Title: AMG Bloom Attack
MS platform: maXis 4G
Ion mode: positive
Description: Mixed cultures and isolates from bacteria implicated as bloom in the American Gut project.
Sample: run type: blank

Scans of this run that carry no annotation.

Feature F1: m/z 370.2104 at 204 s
+++, > 30 %	178.060; 206.054; 229.155; 273.136; 301.129
++, 10–30 %	86.095; 188.046
+, ≤ 10 %	132.055; 160.050; 179.066; 183.145; 211.143; 230.135; 230.160; 247.149; 255.122; 285.962; 302.031; 302.126; 303.121; 305.050; 355.178

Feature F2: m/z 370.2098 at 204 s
+++, > 30 %	178.061; 206.058; 229.154; 273.136; 301.129
++, 10–30 %	86.098; 160.048; 188.047; 230.162; 302.132; 305.041
+, ≤ 10 %	132.053; 132.105; 178.028; 183.136; 184.152; 207.064; 273.087; 274.138; 323.047; 323.085; 334.093

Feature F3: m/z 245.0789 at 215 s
+++, > 30 %	245.079
++, 10–30 %	120.079
+, ≤ 10 %	83.078; 84.046; 116.000; 125.997; 148.093; 149.021; 154.073; 155.075; 161.960; 163.072; 181.091; 186.960; 189.135; 204.053; 206.959; 211.147; 211.911; 217.049; 217.137; 219.017

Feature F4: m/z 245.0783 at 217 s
+++, > 30 %	245.079
++, 10–30 %	120.080
+, ≤ 10 %	98.055; 120.974; 133.100; 137.040; 153.054; 154.075; 158.986; 161.024; 162.012; 169.063; 175.025; 196.998; 197.114; 203.001; 216.049; 217.135; 221.152; 227.136; 237.100; 242.099

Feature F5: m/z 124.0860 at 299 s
+++, > 30 %	106.071; 124.088
++, 10–30 %	90.940; 100.024; 102.957; 102.971; 116.972
+, ≤ 10 %	94.030; 99.948; 105.068; 113.960

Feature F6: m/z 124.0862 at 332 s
+++, > 30 %	124.088
++, 10–30 %	79.054; 106.073
+, ≤ 10 %	79.038; 83.055; 94.896

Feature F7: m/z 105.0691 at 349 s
+++, > 30 %	105.068
+, ≤ 10 %	103.048

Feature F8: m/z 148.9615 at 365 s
+++, > 30 %	116.972
++, 10–30 %	96.997; 104.052; 105.070; 115.962; 117.958; 138.046; 146.968
+, ≤ 10 %	121.028

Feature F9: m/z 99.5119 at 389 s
+++, > 30 %	97.009
++, 10–30 %	88.003; 98.004; 99.511

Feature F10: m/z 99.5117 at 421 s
+++, > 30 %	88.003; 97.009
++, 10–30 %	97.032
+, ≤ 10 %	78.999; 81.069; 84.993; 92.949

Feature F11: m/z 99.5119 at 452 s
+++, > 30 %	97.009
++, 10–30 %	74.936; 88.999; 98.007

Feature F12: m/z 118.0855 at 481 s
+++, > 30 %	118.087
++, 10–30 %	94.943
+, ≤ 10 %	75.054; 76.928; 96.939; 104.938

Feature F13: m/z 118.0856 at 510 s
+++, > 30 %	118.086
+, ≤ 10 %	94.942

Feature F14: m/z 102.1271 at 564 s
+++, > 30 %	101.071; 102.127
+, ≤ 10 %	102.093

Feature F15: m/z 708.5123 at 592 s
+++, > 30 %	495.268; 663.454; 664.459
++, 10–30 %	327.079; 383.141; 439.203; 496.268; 607.391; 608.394
+, ≤ 10 %	251.044; 440.209; 551.329; 665.463; 708.509

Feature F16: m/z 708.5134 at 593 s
+++, > 30 %	495.267; 663.454; 664.457
++, 10–30 %	327.078; 383.141; 439.203; 496.272; 551.329; 607.394; 608.396
+, ≤ 10 %	251.050; 328.086; 384.145; 440.204; 497.274; 552.333; 665.461; 708.513

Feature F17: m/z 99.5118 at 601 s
+++, > 30 %	88.004; 97.009
+, ≤ 10 %	87.912

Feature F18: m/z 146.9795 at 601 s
+++, > 30 %	117.959; 118.965; 123.965; 134.962
++, 10–30 %	94.940; 116.956; 119.955; 119.973; 126.968; 128.958; 133.964; 135.964; 140.950; 146.981
+, ≤ 10 %	79.936; 93.940; 93.954; 105.949; 120.933; 121.968; 132.959; 138.967

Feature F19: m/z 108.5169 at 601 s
+++, > 30 %	87.003; 96.007; 97.010
++, 10–30 %	106.015
+, ≤ 10 %	78.010; 79.921; 84.000; 86.009; 87.100; 88.003; 88.998; 95.008; 98.016; 99.017; 105.014

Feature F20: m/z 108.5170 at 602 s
+++, > 30 %	87.003; 96.008
++, 10–30 %	86.007; 97.009; 105.014
+, ≤ 10 %	95.010; 98.009; 106.010

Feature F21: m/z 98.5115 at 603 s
+++, > 30 %	87.004; 96.009
++, 10–30 %	88.008; 95.011; 97.009
+, ≤ 10 %	78.001; 82.064; 82.997; 86.003; 89.952; 90.948

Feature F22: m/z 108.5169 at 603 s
+++, > 30 %	87.004; 96.009
+, ≤ 10 %	77.998; 86.006; 88.005; 95.004; 95.030; 97.010; 99.009; 99.947; 105.013; 106.013

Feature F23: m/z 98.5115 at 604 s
+++, > 30 %	87.004; 96.008
+, ≤ 10 %	77.998; 86.006; 90.949; 95.011; 97.006

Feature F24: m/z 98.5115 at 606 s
+++, > 30 %	87.004; 96.009
++, 10–30 %	90.947
+, ≤ 10 %	77.998; 86.006; 95.012; 97.009

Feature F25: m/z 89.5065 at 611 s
+++, > 30 %	87.003
+, ≤ 10 %	77.999; 86.004

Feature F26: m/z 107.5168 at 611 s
+++, > 30 %	86.006; 87.004; 95.011; 96.011
++, 10–30 %	77.001; 77.999; 81.064; 88.931; 99.946
+, ≤ 10 %	80.052; 98.939

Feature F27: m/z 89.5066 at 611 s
+++, > 30 %	87.004
+, ≤ 10 %	77.997; 86.007

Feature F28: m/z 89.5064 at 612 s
+++, > 30 %	87.004
+, ≤ 10 %	77.999; 86.006

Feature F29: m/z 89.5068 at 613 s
+++, > 30 %	87.004
+, ≤ 10 %	77.998; 86.006

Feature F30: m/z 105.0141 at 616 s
+++, > 30 %	79.052; 90.019; 94.012; 103.054
++, 10–30 %	81.033; 96.005; 97.014

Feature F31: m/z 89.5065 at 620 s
+++, > 30 %	87.003
+, ≤ 10 %	77.997

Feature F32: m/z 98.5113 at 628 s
+++, > 30 %	87.003; 96.009
++, 10–30 %	77.998; 86.006
+, ≤ 10 %	83.044; 90.935; 95.009; 97.010

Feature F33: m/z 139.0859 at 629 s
+++, > 30 %	139.084
++, 10–30 %	82.030; 90.942; 102.948; 121.073
+, ≤ 10 %	80.038; 84.922; 96.066; 99.952; 108.067; 108.956; 109.075; 109.953; 111.961; 116.965; 119.947; 131.973

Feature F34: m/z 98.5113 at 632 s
+++, > 30 %	87.004; 96.009
+, ≤ 10 %	87.099; 95.008

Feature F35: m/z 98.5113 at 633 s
+++, > 30 %	87.003; 96.009
++, 10–30 %	97.010
+, ≤ 10 %	77.997

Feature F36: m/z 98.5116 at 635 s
+++, > 30 %	87.004; 96.008
+, ≤ 10 %	77.004; 90.947; 95.973

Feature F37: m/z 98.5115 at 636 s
+++, > 30 %	87.004; 96.008
++, 10–30 %	86.005
+, ≤ 10 %	74.935; 77.998; 86.963; 88.970; 89.001

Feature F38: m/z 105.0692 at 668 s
+++, > 30 %	105.071
+, ≤ 10 %	79.053; 95.048

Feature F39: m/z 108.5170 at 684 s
+++, > 30 %	87.004; 96.010
++, 10–30 %	86.008; 87.056; 95.004; 97.016
+, ≤ 10 %	99.945

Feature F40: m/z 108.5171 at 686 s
+++, > 30 %	87.004; 96.010
+, ≤ 10 %	82.036; 95.007

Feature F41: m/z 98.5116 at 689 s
+++, > 30 %	87.003; 96.009
++, 10–30 %	90.953

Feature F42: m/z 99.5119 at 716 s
+++, > 30 %	97.009
++, 10–30 %	79.995; 88.000; 99.514

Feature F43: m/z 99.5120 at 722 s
+++, > 30 %	88.005; 97.008
+, ≤ 10 %	96.008; 97.118

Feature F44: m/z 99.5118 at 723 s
+++, > 30 %	88.003; 97.009
+, ≤ 10 %	87.007; 91.121; 92.945; 93.007; 96.012; 98.008

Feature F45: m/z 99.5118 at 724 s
+++, > 30 %	97.009
++, 10–30 %	98.004
+, ≤ 10 %	84.993; 87.008; 88.007; 89.002; 96.006

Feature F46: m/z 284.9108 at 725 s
+++, > 30 %	228.891; 261.896; 279.907
++, 10–30 %	116.976; 117.951; 168.060; 192.891; 210.883; 212.883; 220.873; 230.890; 231.908; 233.905; 235.899; 236.873; 238.887; 240.877; 245.885; 251.909; 260.897; 262.894; 281.908

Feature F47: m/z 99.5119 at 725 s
+++, > 30 %	97.009; 98.006
++, 10–30 %	88.005; 96.007
+, ≤ 10 %	74.933; 87.006; 96.980

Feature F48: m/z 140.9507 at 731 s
+++, > 30 %	140.951
++, 10–30 %	119.958
+, ≤ 10 %	113.965; 115.967; 117.936

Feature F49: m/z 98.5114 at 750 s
+++, > 30 %	87.003; 96.009
++, 10–30 %	88.024; 95.009
+, ≤ 10 %	77.999; 86.007

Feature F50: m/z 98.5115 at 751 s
+++, > 30 %	87.003; 96.010
++, 10–30 %	78.001
+, ≤ 10 %	86.003; 87.069; 88.022; 91.965; 94.919; 95.006; 97.010

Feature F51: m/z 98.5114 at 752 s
+++, > 30 %	87.004; 96.008
++, 10–30 %	86.006
+, ≤ 10 %	87.111; 95.011

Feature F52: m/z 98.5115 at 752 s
+++, > 30 %	87.004; 96.009
++, 10–30 %	77.999
+, ≤ 10 %	87.974; 88.002; 90.944

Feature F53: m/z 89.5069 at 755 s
+++, > 30 %	87.004
++, 10–30 %	86.006
+, ≤ 10 %	77.998

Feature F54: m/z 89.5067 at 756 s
+++, > 30 %	87.004
++, 10–30 %	87.629
+, ≤ 10 %	76.515; 86.005; 87.501

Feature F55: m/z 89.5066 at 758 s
+++, > 30 %	87.004
+, ≤ 10 %	77.004; 77.995; 86.008; 86.927

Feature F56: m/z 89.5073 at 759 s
+++, > 30 %	87.003
+, ≤ 10 %	77.987; 86.007

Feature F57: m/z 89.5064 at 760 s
+++, > 30 %	87.004
++, 10–30 %	78.000
+, ≤ 10 %	77.001; 81.946; 86.006

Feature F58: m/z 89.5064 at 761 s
+++, > 30 %	87.004
+, ≤ 10 %	77.999; 86.002; 89.504

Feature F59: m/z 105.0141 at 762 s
+++, > 30 %	79.044; 79.056; 90.018; 103.019; 103.045

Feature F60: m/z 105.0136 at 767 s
+++, > 30 %	103.056

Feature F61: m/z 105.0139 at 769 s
+++, > 30 %	79.053; 103.046
++, 10–30 %	94.938

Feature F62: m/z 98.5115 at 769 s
+++, > 30 %	87.003; 96.009
+, ≤ 10 %	90.946

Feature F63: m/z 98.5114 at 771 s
+++, > 30 %	87.004; 96.008
++, 10–30 %	86.005; 90.968
+, ≤ 10 %	86.976; 87.032; 89.965; 95.917; 96.900

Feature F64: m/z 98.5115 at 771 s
+++, > 30 %	87.002; 96.009
++, 10–30 %	90.947; 95.011
+, ≤ 10 %	77.998

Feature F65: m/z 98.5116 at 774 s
+++, > 30 %	87.003; 96.009
+, ≤ 10 %	78.000; 88.003

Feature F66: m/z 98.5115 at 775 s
+++, > 30 %	87.004; 96.008; 98.512
+, ≤ 10 %	87.167; 87.507
